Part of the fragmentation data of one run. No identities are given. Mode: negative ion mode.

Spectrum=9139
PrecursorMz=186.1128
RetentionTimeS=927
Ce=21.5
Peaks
(186.1127 100%)
(125.0959 66%)
(158.8921 14%)
(142.8973 9%)
(142.0944 2%)
(133.9566 2%)
(135.9440 2%)
(94.0508 2%)
END

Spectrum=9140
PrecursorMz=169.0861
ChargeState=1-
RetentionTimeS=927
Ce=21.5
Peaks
(125.0959 100%)
(169.0858 42%)
(125.0594 11%)
(97.0646 7%)
(71.0486 6%)
(123.0800 5%)
(125.0236 4%)
(152.9750 3%)
(141.0916 3%)
(79.8744 3%)
END

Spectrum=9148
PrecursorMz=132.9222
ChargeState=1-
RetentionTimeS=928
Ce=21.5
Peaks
(115.9193 100%)
(132.9221 20%)
(100.9321 7%)
(116.9193 4%)
END

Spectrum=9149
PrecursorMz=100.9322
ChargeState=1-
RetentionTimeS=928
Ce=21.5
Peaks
(100.9321 100%)
(70.9168 3%)
END

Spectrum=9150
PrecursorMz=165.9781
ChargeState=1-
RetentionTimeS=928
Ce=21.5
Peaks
(165.9781 100%)
(71.1993 1%)
(134.0059 1%)
END

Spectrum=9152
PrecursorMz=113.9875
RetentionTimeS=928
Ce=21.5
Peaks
(68.9942 100%)
(69.9976 92%)
(113.9875 20%)
(97.9299 18%)
(57.0330 3%)
(92.8950 2%)
(55.9839 2%)
END

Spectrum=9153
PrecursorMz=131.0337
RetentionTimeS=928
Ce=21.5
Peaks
(113.9249 100%)
(87.0437 65%)
(99.9245 40%)
(131.0336 33%)
(70.9091 31%)
(85.0644 24%)
(70.9134 20%)
(119.8766 7%)
(70.9174 7%)
END

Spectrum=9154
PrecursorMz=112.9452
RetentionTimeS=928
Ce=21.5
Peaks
(68.9942 100%)
END

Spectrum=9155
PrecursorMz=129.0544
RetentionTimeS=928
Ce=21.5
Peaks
(85.0279 100%)
(99.9242 67%)
(129.0545 32%)
(101.0229 18%)
END

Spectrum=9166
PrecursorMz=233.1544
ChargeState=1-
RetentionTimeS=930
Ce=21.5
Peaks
(233.1541 100%)
(188.9419 3%)
(159.0654 2%)
(83.0482 1%)
(84.8904 1%)
END

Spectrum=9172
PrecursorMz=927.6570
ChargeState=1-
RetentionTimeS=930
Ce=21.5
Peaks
(305.2123 100%)
(863.6404 21%)
(323.2231 15%)
(709.0111 2%)
(347.2194 2%)
END

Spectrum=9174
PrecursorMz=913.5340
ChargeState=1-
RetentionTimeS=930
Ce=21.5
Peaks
(158.9744 100%)
(115.9193 54%)
(100.9322 22%)
(163.0325 3%)
(307.6639 2%)
END

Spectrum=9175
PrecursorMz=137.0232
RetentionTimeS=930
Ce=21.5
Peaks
(137.0233 100%)
(93.0330 90%)
(108.0203 10%)
(96.0867 7%)
END

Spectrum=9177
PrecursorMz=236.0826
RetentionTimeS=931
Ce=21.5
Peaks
(178.0401 100%)
(176.0243 77%)
(91.9298 26%)
(174.0087 22%)
(103.9187 17%)
(107.9247 13%)
(236.0857 13%)
(145.9291 12%)
(127.1447 9%)
END

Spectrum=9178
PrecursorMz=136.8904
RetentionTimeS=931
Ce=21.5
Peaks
(136.8904 100%)
(93.0331 45%)
END

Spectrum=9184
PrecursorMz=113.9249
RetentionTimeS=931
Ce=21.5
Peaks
(113.9249 100%)
(68.9942 90%)
(69.9976 73%)
(97.9298 10%)
(59.0487 3%)
(70.0284 2%)
END

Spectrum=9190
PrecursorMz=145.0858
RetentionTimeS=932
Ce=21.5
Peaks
(115.9193 100%)
(100.9321 37%)
(116.9195 9%)
(83.0487 9%)
(101.0593 6%)
(99.9243 6%)
(145.0858 5%)
(99.0802 5%)
(101.9322 4%)
(116.9271 4%)
END

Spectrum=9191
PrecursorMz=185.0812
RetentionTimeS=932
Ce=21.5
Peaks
(141.0909 100%)
(156.8938 79%)
(185.0813 79%)
(140.8987 56%)
(125.0957 29%)
(123.0803 9%)
(59.0121 9%)
(138.8898 7%)
(180.9805 7%)
(148.0733 6%)
END

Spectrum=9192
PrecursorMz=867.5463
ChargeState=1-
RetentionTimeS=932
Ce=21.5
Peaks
(112.9842 100%)
(68.9943 15%)
END

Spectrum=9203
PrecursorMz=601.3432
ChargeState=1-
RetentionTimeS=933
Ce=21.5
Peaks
(565.3665 100%)
(70.0511 8%)
(70.0467 7%)
(537.3320 2%)
END

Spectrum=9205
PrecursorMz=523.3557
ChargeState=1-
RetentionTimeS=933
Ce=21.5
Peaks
(523.3558 100%)
(68.9522 35%)
(68.9480 8%)
(484.3318 2%)
(133.9262 2%)
(190.7856 1%)
END

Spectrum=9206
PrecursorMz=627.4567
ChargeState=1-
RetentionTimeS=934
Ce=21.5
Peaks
(627.4563 100%)
(163.0324 20%)
(599.4590 8%)
(255.2324 4%)
(147.0549 3%)
(581.5313 3%)
(498.9575 2%)
(537.5855 2%)
(504.0970 2%)
(602.3469 2%)
(214.0809 2%)
(84.0910 2%)
END

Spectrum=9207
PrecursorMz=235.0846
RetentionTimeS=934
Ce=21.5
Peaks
(71.0662 100%)
(146.9585 99%)
(145.0155 95%)
(90.9318 77%)
(102.9321 41%)
(103.9191 40%)
(202.9380 23%)
(112.0197 21%)
END

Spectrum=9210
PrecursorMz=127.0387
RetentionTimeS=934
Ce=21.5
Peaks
(83.0488 100%)
(71.1782 98%)
(71.1819 78%)
(127.0384 42%)
(120.5674 36%)
(71.1710 34%)
(53.8292 32%)
(82.4180 31%)
(81.7218 31%)
(62.6978 27%)
END

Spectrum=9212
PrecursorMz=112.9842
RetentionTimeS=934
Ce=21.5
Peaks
(68.9942 100%)
(112.9842 10%)
END

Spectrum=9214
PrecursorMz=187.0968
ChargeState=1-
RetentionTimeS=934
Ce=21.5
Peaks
(187.0969 100%)
(125.0959 43%)
(159.8929 6%)
(158.8918 6%)
(143.8979 5%)
(142.8972 4%)
(169.0855 2%)
(143.0704 2%)
(126.0990 2%)
(143.1064 2%)
(99.9242 2%)
(59.0123 2%)
(115.9196 1%)
(125.0604 1%)
(117.1395 1%)
END

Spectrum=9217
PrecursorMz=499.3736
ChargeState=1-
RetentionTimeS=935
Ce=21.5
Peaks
(499.3722 100%)
(163.0324 20%)
(471.3774 10%)
(147.0554 3%)
(255.2307 2%)
(125.0952 2%)
(187.0973 1%)
(76.9067 1%)
(69.9500 1%)
END

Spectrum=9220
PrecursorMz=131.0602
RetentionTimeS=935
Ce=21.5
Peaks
(131.0602 100%)
(87.0437 31%)
(113.9250 25%)
(85.0644 12%)
(99.9245 11%)
(113.0228 5%)
(101.8951 4%)
END

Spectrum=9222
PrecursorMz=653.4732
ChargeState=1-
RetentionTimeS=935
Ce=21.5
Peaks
(653.4720 100%)
(163.0322 18%)
(69.9890 15%)
(69.9933 9%)
(625.4790 8%)
(147.0553 3%)
(51.0201 3%)
(83.0486 2%)
(157.8474 2%)
END

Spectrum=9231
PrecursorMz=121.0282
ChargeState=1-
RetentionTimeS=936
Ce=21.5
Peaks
(121.0282 100%)
(70.9114 9%)
(94.0284 7%)
(70.9070 5%)
END

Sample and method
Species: Solanum lycopersicum
MS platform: Thermo Q Exactive Plus Orbitrap
Strain: Moneymaker
Material: roots
Treatment: control (no waterlogging)
Method: C30 reversed phase, negative mode
Extract: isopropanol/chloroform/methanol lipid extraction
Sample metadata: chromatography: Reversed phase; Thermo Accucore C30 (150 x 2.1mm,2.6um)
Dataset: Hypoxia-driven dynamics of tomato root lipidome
